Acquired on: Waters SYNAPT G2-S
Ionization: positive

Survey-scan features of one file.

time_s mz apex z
288 78.977 1.0e2 -
288 125.102 8.5e1 -
289 181.927 3.0e2 -
289 127.972 2.1e2 -
289 173.043 1.7e2 -
289 124.948 1.2e2 -
289 152.973 9.0e1 -
289 218.923 9.0e1 -
289 209.977 9.0e1 -
289 199.176 1.6e2 -
289 201.072 6.8e1 -
290 183.107 3.0e2 -
290 214.910 1.5e2 -
290 130.001 1.4e2 -
290 288.922 1.1e2 -
290 156.956 9.8e1 -
290 126.965 2.0e2 -
292 172.127 1.6e2 -
292 97.953 1.1e2 -
292 115.954 9.4e1 -
292 222.955 2.2e2 -
292 293.105 9.0e1 -
292 186.896 7.5e1 -
292 140.084 7.1e1 -
293 92.959 1.3e2 -
293 168.948 1.3e2 -
293 112.948 1.2e2 -
293 94.957 2.9e2 -
293 195.117 2.2e2 -
293 312.328 1.8e2 -
293 214.136 1.8e2 -
293 131.944 1.2e2 -
293 231.076 1.1e2 -
293 145.030 9.1e1 -
294 281.098 1.2e2 -
294 112.964 1.1e2 -
294 138.982 1.8e2 -
294 429.246 1.6e2 -
294 122.089 1.4e2 -
294 189.038 1.4e2 -
294 414.276 8.8e1 -
294 140.995 1.9e2 -
294 177.942 1.0e2 -
294 105.026 7.2e1 -
295 199.142 9.7e1 -
295 193.926 9.6e1 -
295 140.062 1.5e2 -
295 182.185 1.5e2 -
296 140.952 7.2e1 -
296 137.957 3.8e2 -
296 214.139 2.2e2 -
296 142.960 1.8e2 -
296 233.096 8.1e1 -
297 187.119 1.4e2 -
297 111.961 2.1e2 -
297 284.232 1.9e2 -
297 268.908 2.2e2 -
297 100.924 1.6e2 -
298 187.120 1.4e2 -
298 140.994 1.1e2 -
298 185.887 7.5e1 -
298 191.935 3.6e2 -
298 114.998 1.3e2 -
298 172.126 9.5e1 -
299 192.153 3.2e2 -
299 284.237 2.7e2 -
299 161.090 2.1e2 -
299 102.005 4.0e2 -
299 154.979 1.7e2 -
299 138.965 1.5e2 -
299 95.966 1.2e2 -
299 209.978 9.7e1 -
300 114.965 1.2e2 -
300 110.000 1.2e2 -
300 112.961 9.7e1 -
300 133.921 9.7e1 -
300 97.952 9.6e1 -
300 261.128 2.3e2 -
300 174.142 1.3e2 -
301 130.057 1.9e2 -
301 233.075 2.8e2 -
301 140.956 1.9e2 -
301 184.988 1.8e2 -
301 154.975 1.6e2 -
301 138.981 1.6e2 -
301 199.176 1.6e2 -
301 89.932 1.5e2 -
301 125.101 1.1e2 -
302 138.957 2.0e2 -
302 111.085 1.3e2 -
302 241.101 9.9e1 -
303 171.141 2.4e2 -
303 170.090 2.0e2 -
303 135.073 1.6e2 -
303 105.026 1.6e2 -
303 246.859 1.6e2 -
303 281.097 1.3e2 -
303 307.856 6.5e1 -
303 173.043 3.1e2 -
303 187.087 1.1e2 -
